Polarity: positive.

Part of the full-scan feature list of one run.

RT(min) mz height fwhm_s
16.44 413.280 2.9e1 5
16.44 494.481 2.1e1 3
16.44 715.208 1.5e1 10
16.44 170.100 1.4e1 14
16.44 145.958 1.4e1 7
16.44 505.446 1.3e1 4
16.45 401.291 3.3e1 11
16.45 496.488 2.0e1 4
16.45 391.299 1.7e1 4
16.45 584.622 1.4e1 3
16.45 105.958 1.2e1 5
16.45 158.969 9.6e0 4
16.45 472.495 9.1e0 4
16.46 406.336 4.1e1 20
16.46 630.604 3.6e1 6
16.46 692.702 2.3e1 5
16.46 570.605 1.9e1 5
16.46 147.936 9.5e0 4
16.46 588.552 3.2e1 4
16.46 535.497 3.1e1 6
16.46 658.624 3.1e1 6
16.46 702.694 2.1e1 5
16.46 656.629 2.0e1 5
16.46 541.553 1.7e1 13
16.46 327.254 1.6e1 6
16.47 146.985 3.8e1 9
16.47 217.109 2.8e1 16
16.47 601.548 2.5e1 3
16.47 397.336 2.1e1 4
16.47 927.258 1.9e1 8
16.47 667.705 1.6e1 7
16.47 615.177 1.3e1 5
16.47 518.483 1.1e1 7
16.48 182.197 4.2e1 8
16.48 489.352 2.6e1 4
16.48 808.569 2.1e1 4
16.48 556.582 1.7e1 5
16.48 653.675 1.6e1 3
16.48 533.467 1.5e1 6
16.48 544.489 1.3e1 7
16.48 261.131 1.0e1 4
16.49 649.660 1.8e1 8
16.49 514.540 1.6e1 8
16.49 791.552 1.1e1 10
16.50 663.458 1.8e1 5
16.50 498.511 1.8e1 4
16.50 613.546 1.7e1 5
16.50 485.390 1.6e1 6
16.50 521.492 1.5e1 3
16.51 813.523 4.5e1 4
16.51 182.194 4.3e1 32
16.51 633.614 3.1e1 16
16.51 498.502 2.9e1 12
16.51 103.958 2.6e1 11
16.51 672.651 2.5e1 5
16.51 532.480 2.1e1 6
16.51 511.511 1.7e1 4
16.51 112.088 1.6e1 3
16.51 569.481 1.6e1 5
16.51 641.226 1.4e1 5
16.51 466.438 1.4e1 5
16.51 129.993 1.0e1 7
16.51 548.518 3.6e1 4
16.51 705.532 2.9e1 4
16.51 635.634 2.7e1 7
16.51 559.500 2.0e1 7
16.51 679.452 1.7e1 4
16.51 223.993 1.2e1 7
16.52 406.343 3.2e1 5
16.52 522.496 3.1e1 4
16.52 664.684 3.1e1 7
16.52 549.515 2.6e1 2
16.52 546.512 2.6e1 5
16.52 690.701 2.5e1 8
16.52 651.667 2.0e1 4
16.52 434.371 1.5e1 4
16.53 630.608 3.3e1 4
16.53 401.300 2.6e1 5
16.53 553.560 2.2e1 3
16.54 676.682 4.0e1 10
16.54 607.607 3.0e1 5
16.54 560.507 2.7e1 5
16.54 615.164 2.5e1 6
16.54 623.634 2.3e1 12
16.54 520.496 2.3e1 7
16.54 534.505 2.3e1 6
16.54 539.540 2.3e1 4
16.54 586.541 2.2e1 5
16.54 647.639 2.1e1 4
16.54 639.665 1.8e1 4
16.54 145.962 1.8e1 4
16.54 655.605 1.7e1 5
16.54 484.374 1.6e1 5
16.55 602.569 3.7e1 7
16.55 385.302 3.5e1 5
16.55 540.550 3.5e1 7
16.55 635.645 2.8e1 5
16.55 523.508 2.6e1 4
16.55 535.508 2.4e1 3
16.55 585.518 2.3e1 3
